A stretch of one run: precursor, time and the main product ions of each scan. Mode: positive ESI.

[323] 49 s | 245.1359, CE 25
m/z	Rel. Int.
245.1361	100.0
86.0971	2.7

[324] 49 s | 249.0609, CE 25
m/z	Rel. Int.
249.0611	100.0
191.0404	1.2
117.9879	1.2

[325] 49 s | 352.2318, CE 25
m/z	Rel. Int.
352.2320	100.0
292.1998	60.6
249.1937	23.6
226.0454	7.0
80.9485	5.4
90.9774	4.7
223.0130	4.6
158.9642	3.5
335.0282	2.5
226.0250	2.2
301.0405	2.0

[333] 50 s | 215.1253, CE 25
m/z	Rel. Int.
215.1256	100.0
215.0916	0.9
215.1691	0.7
215.1597	0.6

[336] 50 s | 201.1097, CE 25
m/z	Rel. Int.
201.1099	100.0
88.0764	0.8
102.0918	0.6

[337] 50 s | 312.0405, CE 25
m/z	Rel. Int.
176.0660	100.0

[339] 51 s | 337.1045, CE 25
m/z	Rel. Int.
337.1048	100.0
126.9569	4.5
200.9551	4.3
116.8757	4.1
172.9492	3.6
106.9031	3.3

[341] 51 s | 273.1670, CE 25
m/z	Rel. Int.
273.1673	100.0
273.1345	1.9
273.1429	1.6
273.2293	0.6
273.2154	0.6
273.1045	0.6

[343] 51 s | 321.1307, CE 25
m/z	Rel. Int.
321.1309	100.0
215.9517	0.9
83.9528	0.7

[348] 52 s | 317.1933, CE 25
m/z	Rel. Int.
317.1937	100.0
257.1382	0.6

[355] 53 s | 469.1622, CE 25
m/z	Rel. Int.
469.1628	100.0
97.4820	2.4
92.7329	1.5
272.3687	1.5
84.4731	1.2

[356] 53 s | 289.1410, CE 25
m/z	Rel. Int.
289.1378	100.0
90.9777	2.8
253.2318	2.0
201.1625	1.2
82.9298	1.1

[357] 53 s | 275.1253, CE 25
m/z	Rel. Int.
275.1249	100.0
122.9244	2.4
257.9985	1.5
157.8527	1.4

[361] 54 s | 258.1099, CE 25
m/z	Rel. Int.
104.1075	100.0
258.1110	25.7
184.0735	4.7
125.0001	4.6
86.0971	3.5

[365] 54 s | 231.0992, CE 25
m/z	Rel. Int.
231.0994	100.0
86.0973	24.6
115.0760	19.2

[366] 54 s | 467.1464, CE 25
m/z	Rel. Int.
467.1461	100.0
209.0901	13.4
172.9490	12.8
184.8988	11.1

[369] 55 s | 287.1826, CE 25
m/z	Rel. Int.
287.1828	100.0
97.4836	1.8

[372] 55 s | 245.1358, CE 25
m/z	Rel. Int.
245.1363	100.0
86.0969	8.3
227.1070	4.9
199.1110	3.9
157.1011	3.6
125.0957	3.0
142.0320	2.7
133.0648	2.5

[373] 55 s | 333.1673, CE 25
m/z	Rel. Int.
333.1672	100.0
97.4824	9.2
119.0865	7.5
133.1943	6.8
311.4320	6.1
94.7928	5.7

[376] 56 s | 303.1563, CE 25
m/z	Rel. Int.
303.1530	100.0
285.1285	6.6
179.9826	6.1
117.1276	6.0

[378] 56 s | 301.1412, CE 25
m/z	Rel. Int.
301.1402	100.0
143.8184	13.8
230.1053	11.4
121.0146	10.8

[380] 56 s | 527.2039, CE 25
m/z	Rel. Int.
527.2051	100.0
113.1075	10.6
77.9974	5.6
178.1588	5.1
89.0605	5.0

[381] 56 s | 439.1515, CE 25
m/z	Rel. Int.
439.1556	100.0
119.0861	24.3
201.9420	14.0

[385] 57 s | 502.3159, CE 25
m/z	Rel. Int.
88.1127	100.0

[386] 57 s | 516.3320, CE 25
m/z	Rel. Int.
102.1283	100.0
119.0858	9.6
85.1017	4.0

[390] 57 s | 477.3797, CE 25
m/z	Rel. Int.
102.1283	100.0

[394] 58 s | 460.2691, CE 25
m/z	Rel. Int.
119.0859	100.0
135.0806	24.4
415.2110	6.3
281.1387	4.5
129.0548	3.3

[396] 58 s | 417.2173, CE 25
m/z	Rel. Int.
119.0859	100.0
120.0892	63.2
121.0925	16.3

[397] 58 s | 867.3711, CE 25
m/z	Rel. Int.
453.1676	100.0

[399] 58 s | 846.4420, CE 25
m/z	Rel. Int.
119.0859	100.0
135.0807	24.5
415.2115	21.2
281.1386	9.3
147.0653	3.4

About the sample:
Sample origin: Homo sapiens
Mass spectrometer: Thermo Q Exactive Orbitrap
This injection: strain: RCC4; material: renal cancer cells; genotype: STBD1 knockdown (shSTBD1); medium: DMEM with 10% fetal bovine serum; extract: methanol-chloroform lipid extraction; method: positive ion mode
Dataset: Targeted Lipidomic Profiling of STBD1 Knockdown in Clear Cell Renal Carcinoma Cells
